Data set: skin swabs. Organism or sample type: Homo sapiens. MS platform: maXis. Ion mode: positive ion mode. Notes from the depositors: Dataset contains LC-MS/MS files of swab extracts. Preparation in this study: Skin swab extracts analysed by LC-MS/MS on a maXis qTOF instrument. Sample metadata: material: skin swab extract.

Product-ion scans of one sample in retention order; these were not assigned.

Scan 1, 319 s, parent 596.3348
516.387 999
89.053 175
517.392 173
101.056 135
433.246 135
517.490 120
119.048 110
590.376 103
89.071 102
188.100 95
579.368 94
212.253 91
353.175 90
263.177 86
394.189 85
436.987 83
577.320 83
415.243 81
300.083 79
524.256 77
193.191 74
594.316 74
245.087 73
493.285 68
508.076 68
563.736 64
299.250 63
380.202 63

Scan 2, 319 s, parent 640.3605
560.409 999
437.190 548
561.421 360
325.146 273
177.099 218
315.185 213
297.041 200
589.729 197
115.074 186
437.220 178
101.057 175
414.132 175
145.120 167
197.079 149
383.198 147
638.342 144
205.138 140
221.141 136
321.245 136
397.248 133
355.110 131
331.168 127
336.218 124
314.120 120
349.265 120
562.444 120
175.095 118
137.091 116

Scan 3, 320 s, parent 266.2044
266.208 999
204.142 131
225.228 102
98.980 80
166.070 64
236.902 50

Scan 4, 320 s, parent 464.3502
314.268 999
270.239 534
358.293 440
402.322 377
446.347 292
315.269 194
420.336 156
271.244 138
283.189 116
447.347 103
174.065 102
359.299 97
282.190 89
361.182 83
226.217 82
124.120 76
286.193 72
93.066 61
164.921 61
446.525 61
211.149 59
290.162 58
403.307 57
391.284 52
191.130 51
404.326 50
448.352 50
371.236 50

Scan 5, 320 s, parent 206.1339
206.138 999
170.116 165
100.892 81
188.123 75
103.075 56
121.964 12

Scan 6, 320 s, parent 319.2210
273.219 999
255.212 317
317.211 303
319.221 296
274.228 292
303.193 276
271.202 246
161.131 140
273.189 136
270.272 118
301.211 116
243.225 98
317.321 98
107.053 90
300.197 86
303.278 85
272.217 74
147.113 71
167.140 70
159.072 67
275.195 67
228.144 64
186.137 62
249.113 61
304.155 59
199.145 58
185.137 56
135.115 55

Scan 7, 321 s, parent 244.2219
244.225 999
227.202 181
226.217 153
183.176 82
225.195 64
195.066 60
169.127 59
121.028 56
93.067 49
185.915 46
225.216 42
226.103 13

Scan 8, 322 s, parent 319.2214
319.222 999
273.221 438
303.193 213
107.082 184
317.697 165
165.125 159
119.086 142
285.179 139
163.108 134
317.206 127
191.138 120
255.211 119
301.222 119
257.188 116
103.053 114
149.135 102
219.133 99
167.103 98
207.128 98
275.232 95
165.166 93
166.127 89
215.146 85
254.193 82
179.025 81
227.069 80
231.211 76
122.903 73

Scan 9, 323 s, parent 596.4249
446.349 999
358.295 944
402.321 859
490.373 629
403.324 429
314.269 404
359.294 307
447.348 293
315.278 136
358.247 133
552.401 132
578.419 125
147.101 117
585.415 111
308.196 91
465.288 88
415.269 86
535.395 82
568.332 81
491.365 80
580.424 79
565.324 77
279.191 75
205.139 70
553.422 69
495.354 67
221.134 64
301.050 64

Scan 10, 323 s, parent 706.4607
706.470 999
305.155 41
349.182 24
261.130 20
403.324 11
394.206 11
406.149 10
387.252 10
618.420 10
685.511 10
330.711 10
686.498 10
217.099 9
228.117 9
447.341 8
687.493 8
402.324 8
535.414 8
446.346 8
630.307 8
149.090 7
523.311 7
541.315 7
556.378 7
512.365 7
350.188 7
472.326 7
491.367 7

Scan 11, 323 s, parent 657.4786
640.459 999
358.291 466
402.321 430
490.368 384
446.345 380
641.460 235
534.397 193
314.266 170
578.421 146
622.455 140
359.299 85
491.377 83
642.464 71
535.387 70
403.321 61
655.492 46
458.291 44
487.734 43
490.419 42
457.220 42
447.342 42
264.179 41
391.212 41
325.143 39
402.180 38
448.345 37
536.406 37
360.307 36

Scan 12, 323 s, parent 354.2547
354.258 999
291.226 188
151.074 169
271.205 163
318.207 146
147.107 140
274.216 135
307.215 135
319.213 134
129.051 131
171.119 128
211.135 128
299.206 124
331.299 117
225.124 109
251.086 108
197.067 106
165.087 105
349.191 105
176.124 95
302.129 95
331.189 95
224.108 86
309.889 82
320.224 82
270.245 77
295.185 73
273.221 67

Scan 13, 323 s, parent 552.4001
402.323 999
358.293 661
446.341 405
359.293 277
550.363 243
403.321 233
550.318 232
318.703 221
325.217 212
325.155 171
536.367 168
103.073 165
147.101 160
413.305 159
534.870 159
550.243 157
216.867 152
529.995 148
325.193 146
359.205 142
199.106 140
542.863 135
314.270 132
550.817 132
177.109 131
370.245 131
306.149 128
340.213 126

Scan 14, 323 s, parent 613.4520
596.439 999
358.289 669
490.364 563
402.319 541
597.440 370
446.342 289
314.273 261
359.293 237
134.087 210
534.396 182
578.420 175
598.436 143
415.259 141
89.057 139
328.239 131
251.162 121
203.126 120
491.376 117
597.373 115
460.310 114
133.083 113
403.317 110
332.210 105
175.099 104
499.665 104
346.168 103
611.409 102
537.411 100

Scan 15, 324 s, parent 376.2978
226.215 999
376.302 298
227.218 105
101.058 22

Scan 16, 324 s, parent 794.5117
794.523 999
303.192 75
305.158 71
792.478 68
482.317 60
349.178 58
515.192 58
412.189 57
380.278 50
328.111 50
287.285 48
301.216 47
374.095 47
774.537 45
283.193 44
791.494 44
447.351 43
289.216 41
422.081 41
300.829 41
677.104 40
469.253 39
359.301 38
421.195 37
530.269 37
527.211 36
579.431 36
369.150 35

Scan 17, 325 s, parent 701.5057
490.371 999
685.497 651
402.320 647
684.499 545
447.356 506
491.370 500
446.340 430
534.401 414
492.376 411
264.179 378
525.060 319
403.301 306
638.388 299
649.424 299
593.430 292
126.070 289
353.170 246
285.146 243
109.094 233
370.167 230
331.278 227
345.141 227
643.359 227
661.006 227
297.233 220
401.149 220
133.083 214
358.296 210

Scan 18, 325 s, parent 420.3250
226.215 999
227.217 147
376.305 60
238.161 46
248.106 35
227.244 34
187.105 32
396.247 28
398.165 23
209.960 21
228.260 21

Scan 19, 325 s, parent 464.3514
226.214 999
464.352 433
227.219 173
420.332 47
305.159 29
282.190 24
119.082 24
196.129 23
460.276 22
226.143 21
284.193 20

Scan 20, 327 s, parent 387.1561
341.129 999
154.928 637
385.278 399
305.098 392
342.139 359
364.141 356
307.205 336
272.840 333
382.150 290
347.135 267
243.163 257
385.175 237
180.976 224
136.920 221
195.952 221
286.114 211
290.835 201
342.055 201
324.127 181
328.156 175
346.141 145
348.098 142
348.200 122
197.986 109
172.936 69
323.115 49

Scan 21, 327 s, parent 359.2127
341.208 999
193.153 755
357.200 673
255.222 529
108.057 457
175.110 389
357.272 384
321.242 362
185.131 339
346.200 339
322.243 330
316.032 267
259.154 253
301.221 253
90.948 249
214.180 167
304.089 122

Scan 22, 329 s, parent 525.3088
525.315 999
133.083 194
322.267 92
457.328 84
228.120 76
440.694 68
411.365 65
159.115 63
121.053 62
297.171 61
166.163 57
311.240 57
239.146 56
509.370 55
215.139 54
440.394 54
414.357 53
263.181 52
416.130 52
105.032 51
205.155 48
490.360 48
127.073 43
411.329 43
181.193 41
197.187 41
207.113 41
237.175 41

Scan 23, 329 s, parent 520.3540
457.329 999
458.331 720
411.332 298
393.318 294
421.311 160
283.207 154
518.363 145
439.328 142
486.316 142
394.334 121
485.315 117
485.341 117
291.232 115
476.217 113
119.085 112
266.980 112
197.173 111
237.180 110
101.057 109
217.105 107
92.970 104
323.197 104
311.236 103
394.307 100
191.174 99
177.162 98
355.142 94
133.088 93

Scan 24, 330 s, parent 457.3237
411.322 999
457.325 701
413.177 601
261.187 376
189.159 338
441.308 322
393.324 311
454.937 309
402.052 290
147.099 282
101.055 269
133.088 269
308.248 255
423.310 255
440.361 252
153.089 247
103.071 244
409.299 239
412.339 239
187.139 236
105.066 223
351.137 220
192.992 215
237.181 212
205.148 204
191.177 201
428.232 201
296.113 199

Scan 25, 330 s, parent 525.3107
197.185 999
411.313 963
523.328 953
89.068 917
457.330 889
89.055 880
522.402 871
256.972 853
183.169 779
177.105 715
341.219 678
254.252 660
457.305 660
522.366 660
145.085 651
507.316 642
518.255 614
373.213 605
420.283 587
425.009 587
122.076 568
133.083 568
263.139 568
409.251 568
305.151 559
523.266 559
207.129 550
509.336 550

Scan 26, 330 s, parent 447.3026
429.299 999
181.113 657
447.299 604
393.286 520
317.227 517
195.136 498
411.283 494
213.158 444
430.291 429
188.147 365
175.162 357
382.119 357
171.120 350
193.116 330
265.199 311
166.093 304
404.229 296
145.015 281
311.124 277
431.284 270
373.216 266
239.168 258
413.300 258
201.162 254
269.109 251
369.286 251
189.125 247
203.140 247

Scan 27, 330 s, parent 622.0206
622.030 999
275.167 130
477.983 123
619.332 122
619.369 108
89.056 105
237.160 105
216.049 101
311.127 100
306.205 99
141.127 93
524.374 89
389.244 88
455.976 88
280.190 87
394.182 86
457.985 86
212.911 85
366.225 85
419.242 84
225.930 82
292.921 81
171.115 78
359.210 77
541.282 77
532.367 75
251.157 74
601.320 74

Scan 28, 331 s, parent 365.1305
365.134 999
141.126 138
286.185 117
363.216 117
317.019 113
363.256 113
239.106 98
301.215 92
180.185 90
215.095 90
231.087 88
317.176 87
182.952 79
275.274 78
318.210 78
329.283 59
289.803 57
175.106 41

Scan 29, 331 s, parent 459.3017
441.300 999
395.297 360
187.147 351
442.308 309
377.281 237
396.292 194
379.255 158
211.152 140
175.145 135
285.177 129
229.158 114
107.085 109
369.281 101
426.782 100
439.277 100
257.201 95
259.168 95
335.275 95
221.153 92
393.285 92
443.316 92
286.181 83
297.167 83
119.083 81
201.166 81
247.167 80
189.157 79
447.129 78

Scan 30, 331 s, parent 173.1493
173.150 999
87.042 138
131.921 106
155.100 97
89.056 96
101.060 95
132.936 80
150.009 73
95.084 71
103.070 43

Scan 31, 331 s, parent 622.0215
269.947 999
620.430 872
205.121 854
354.229 817
391.831 817
494.014 809
131.085 800
275.202 800
317.209 790
175.116 763
187.140 763
441.022 736
147.097 718
291.105 718
475.987 672
107.070 663
273.202 663
227.922 654
496.243 645
280.215 636
290.922 636
321.119 636
371.313 636
89.055 627
518.811 627
583.340 627
501.235 618
177.097 600

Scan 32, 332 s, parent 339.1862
321.180 999
337.237 390
109.100 286
301.220 257
322.274 253
322.190 243
337.072 238
149.939 231
185.026 214
299.180 214
321.137 188
320.229 171
186.145 159
323.185 156
296.920 154
291.230 142
273.222 135
320.076 123
260.210 103
319.222 89
280.190 77
326.301 51

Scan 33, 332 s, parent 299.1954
299.198 999
253.194 921
211.147 355
254.198 198
155.082 169
159.113 129
169.098 109
209.133 87
198.137 86
183.115 85
197.130 84
212.150 73
173.135 69
281.186 68
223.149 65
133.099 59
181.101 57
283.048 57
239.189 54
170.995 44
199.142 43
84.087 41
281.242 39
284.186 39
267.124 38
244.109 37
245.223 37
157.102 36

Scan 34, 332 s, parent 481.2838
481.288 999
249.170 157
89.055 147
236.170 139
161.114 135
230.147 134
319.238 128
177.160 121
350.180 119
461.261 119
191.126 116
263.206 113
409.160 110
441.189 105
464.363 105
356.139 102
307.282 98
361.165 91
332.278 85
381.247 83
429.199 80
467.363 80
151.036 79
479.127 79
297.241 76
458.220 72
404.159 71
304.183 68

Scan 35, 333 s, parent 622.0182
321.180 999
618.424 826
477.983 739
331.954 672
195.132 666
339.183 646
329.955 633
335.221 626
343.002 606
99.048 586
485.285 579
502.941 566
103.074 553
307.180 513
245.224 500
350.218 500
606.997 500
462.227 486
279.261 480
305.250 473
439.214 473
539.187 466
393.230 459
306.208 453
310.191 453
289.144 440
351.229 426
395.967 426

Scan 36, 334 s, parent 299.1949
299.199 999
253.193 826
211.147 269
254.196 240
197.130 114
155.081 88
281.189 84
173.131 69
221.130 47
133.101 46
239.140 44
159.114 31
185.126 29
167.085 29
223.144 29
195.110 27
183.118 26
169.104 24
181.099 23
115.074 21
257.278 21
171.118 20
282.189 19
271.206 19
224.154 18

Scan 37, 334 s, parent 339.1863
339.191 999
321.183 927
322.187 401
303.224 92
193.132 72
257.185 68
299.912 61
182.950 58
240.065 52
299.202 48
211.868 46
319.226 46
264.012 43
239.173 41
189.038 40
323.193 40
300.169 39
207.130 38
277.195 38
318.176 38
275.199 37
337.099 37
337.226 33
209.155 27
103.069 25
185.023 25
197.126 24
337.349 20

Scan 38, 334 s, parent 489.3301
489.337 999
487.340 340
486.339 211
441.341 123
442.345 96
397.070 86
200.124 81
149.057 80
201.158 76
453.326 74
161.115 71
216.174 70
336.185 70
121.100 67
89.055 66
98.102 66
133.085 66
432.355 66
406.369 59
455.353 59
263.235 58
469.092 56
177.113 55
235.151 55
239.130 55
373.737 55
271.100 54
352.208 52

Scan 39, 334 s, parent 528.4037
528.410 999
319.217 313
261.135 255
133.084 193
508.422 185
149.128 178
134.088 177
87.041 167
509.402 165
511.378 165
215.134 161
361.203 156
359.296 151
255.174 145
521.400 136
327.196 135
460.098 133
191.123 124
254.248 124
490.365 120
314.282 119
488.179 119
237.168 114
231.193 112
395.091 112
375.185 109
508.385 109
172.175 106

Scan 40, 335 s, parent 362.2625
345.167 999
253.157 378
317.221 306
300.181 239
226.877 226
317.195 226
299.203 221
255.171 219
305.235 215
239.141 206
321.159 200
276.237 195
107.085 178
345.243 174
289.223 169
303.218 159
133.077 154
359.254 148
240.231 143
253.130 143
321.250 141
242.206 139
258.238 139
319.227 139
360.222 128
342.212 126
211.107 115
136.918 104

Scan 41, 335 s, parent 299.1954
299.197 999
253.192 574
197.132 353
211.152 266
195.183 228
247.209 227
254.196 214
82.075 199
212.157 176
183.114 171
145.099 169
222.141 167
255.201 160
283.201 150
253.164 137
239.147 134
297.291 134
198.134 132
92.058 128
160.124 128
203.099 128
217.107 128
297.195 128
199.145 126
254.158 119
159.118 111
226.126 110
247.888 104

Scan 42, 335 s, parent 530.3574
493.284 999
511.392 675
528.405 545
480.040 540
201.143 480
233.087 470
239.119 465
206.135 440
404.151 425
172.124 420
438.104 420
133.090 400
193.149 400
89.052 380
87.076 375
315.268 375
365.145 375
490.179 375
221.140 370
233.933 370
303.113 370
527.337 370
228.113 365
273.219 365
215.194 360
273.127 360
481.267 360
487.315 360

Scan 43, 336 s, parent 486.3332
486.340 999
484.387 125
467.360 70
195.120 46
133.085 35
483.305 32
365.941 30
466.175 30
188.100 30
221.148 27
260.140 27
226.210 26
89.060 26
405.747 25
447.231 25
265.159 23
392.287 21
170.078 20
484.335 20
367.203 20
357.169 20
155.105 20
339.186 19
153.066 18
484.432 17
305.122 16
475.273 16
407.062 16

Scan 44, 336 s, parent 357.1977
355.151 999
341.211 639
355.187 559
201.072 534
255.214 521
207.007 490
107.079 397
183.176 391
281.175 335
355.239 317
297.202 304
316.678 273
320.239 217
190.168 199
339.248 137
133.012 130
336.075 93

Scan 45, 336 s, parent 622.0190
619.420 999
618.421 509
620.425 387
303.154 45
311.949 37
254.139 36
211.107 36
248.919 35
264.165 35
373.179 34
539.998 34
268.992 33
313.181 32
615.153 30
278.097 30
352.119 29
101.096 29
619.547 28
232.124 28
475.983 28
229.951 27
541.011 27
184.998 26
379.195 26
619.334 26
619.251 25
318.289 25
387.285 25

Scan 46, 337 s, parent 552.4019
402.320 999
446.346 437
403.325 184
358.290 167
133.081 133
86.105 114
289.293 111
263.162 109
155.029 102
197.201 102
234.133 100
216.160 96
335.259 96
216.134 92
296.191 92
490.375 92
270.232 91
115.959 89
212.229 88
463.811 88
298.252 85
349.197 82
370.163 81
403.279 81
513.095 79
535.598 79
419.298 77
448.350 77

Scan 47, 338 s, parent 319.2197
273.219 999
317.697 939
301.214 625
291.227 487
296.181 389
161.133 348
137.132 344
301.181 326
235.151 318
303.227 318
273.040 311
295.678 307
107.046 303
274.228 284
216.180 277
267.173 273
293.128 273
149.133 258
317.208 247
161.091 243
255.223 236
219.124 228
105.066 225
149.089 213
271.167 210
257.224 202
133.094 198
294.200 187

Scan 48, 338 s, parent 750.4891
750.497 999
748.541 119
171.103 85
373.151 78
327.189 76
715.346 75
519.231 71
492.409 70
101.056 69
607.337 66
650.374 65
709.442 64
335.177 63
618.442 62
747.469 62
297.239 59
546.940 59
515.316 57
626.266 57
689.326 55
748.459 54
305.026 53
338.783 50
350.174 50
283.172 49
618.298 49
729.514 49
464.262 46

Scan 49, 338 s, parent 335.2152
335.214 999
255.207 454
271.202 443
214.075 366
247.196 359
301.215 355
272.215 334
188.092 267
159.116 260
253.189 253
277.175 253
157.880 232
305.134 232
333.182 229
319.226 200
289.208 197
155.071 183
137.058 179
318.216 179
299.196 176
263.233 169
225.153 165
333.343 148

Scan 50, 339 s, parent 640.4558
402.318 999
596.459 219
306.182 212
241.174 208
618.439 192
117.086 177
372.230 173
302.674 165
197.126 163
524.272 163
603.349 159
491.324 156
361.227 152
494.259 149
327.212 143
314.280 140
278.093 138
348.124 133
460.287 130
353.193 122
295.220 119
339.184 119
177.110 115
293.197 115
221.138 112
403.308 110
491.382 110
337.233 108

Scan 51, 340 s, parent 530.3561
103.071 999
228.121 601
215.013 556
205.143 484
97.098 475
528.346 448
528.396 448
501.273 398
241.138 389
265.256 389
355.221 384
399.244 380
528.463 375
485.021 353
294.133 344
87.040 339
327.202 339
473.246 339
233.148 307
477.262 307
363.186 298
272.016 294
369.231 271
230.122 267
351.239 253
457.268 253
191.080 244
329.203 231
